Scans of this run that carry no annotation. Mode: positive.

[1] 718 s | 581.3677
peaks = [(581.3689,100),(254.2856,13),(282.3148,12),(579.3493,9),(541.4328,7),(441.2167,7),(542.4455,6),(493.5559,5)]

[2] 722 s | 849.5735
peaks = [(849.5753,100),(723.4276,2)]

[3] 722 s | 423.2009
peaks = [(423.2007,100),(421.3302,49),(273.1457,4),(377.2241,4)]

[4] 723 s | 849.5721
peaks = [(849.5714,100),(509.3113,4),(781.4828,3),(847.6494,3)]

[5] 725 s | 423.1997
peaks = [(423.2000,100),(421.3294,53),(309.3422,6),(421.2377,6),(273.1448,5)]

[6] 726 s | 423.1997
peaks = [(423.2006,100),(421.3316,43),(421.3944,5)]

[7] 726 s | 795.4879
peaks = [(795.4891,100),(129.0544,4)]

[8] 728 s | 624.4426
peaks = [(621.4349,100),(622.4368,82),(495.2967,10),(213.1337,4),(622.0321,3),(497.2957,3),(624.4483,3),(496.2971,2),(586.3183,2)]

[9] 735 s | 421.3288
peaks = [(421.3280,100),(419.2431,6)]

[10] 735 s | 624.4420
peaks = [(621.4348,100),(622.4369,63),(495.2881,11),(624.4436,6),(496.2945,3),(622.0248,3),(349.2279,2)]

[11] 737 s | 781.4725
peaks = [(781.4716,100),(777.5693,6),(226.9502,5)]

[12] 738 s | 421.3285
peaks = [(421.3288,100),(254.1023,12),(226.9512,8),(359.2117,6)]

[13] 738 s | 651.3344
peaks = [(651.3336,100),(649.4663,24),(255.0973,5),(254.0967,5),(323.0818,5)]

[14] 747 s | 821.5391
peaks = [(821.5391,100),(495.2941,3),(695.3907,3),(226.9506,3),(550.3400,2),(696.4022,2),(819.5787,2)]

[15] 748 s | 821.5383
peaks = [(821.5373,100),(549.3570,2),(695.3926,2),(226.9485,2)]

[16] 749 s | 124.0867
peaks = [(124.0859,100),(107.0611,4)]

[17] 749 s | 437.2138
peaks = [(437.2144,100),(162.9976,6),(435.3445,4)]

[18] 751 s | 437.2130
peaks = [(437.2126,100),(435.3468,5),(162.9942,3)]

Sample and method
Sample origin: Cyanobacteria
Acquired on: maXis
Study: Cyanobacteria Plate 32 33 34
Accession: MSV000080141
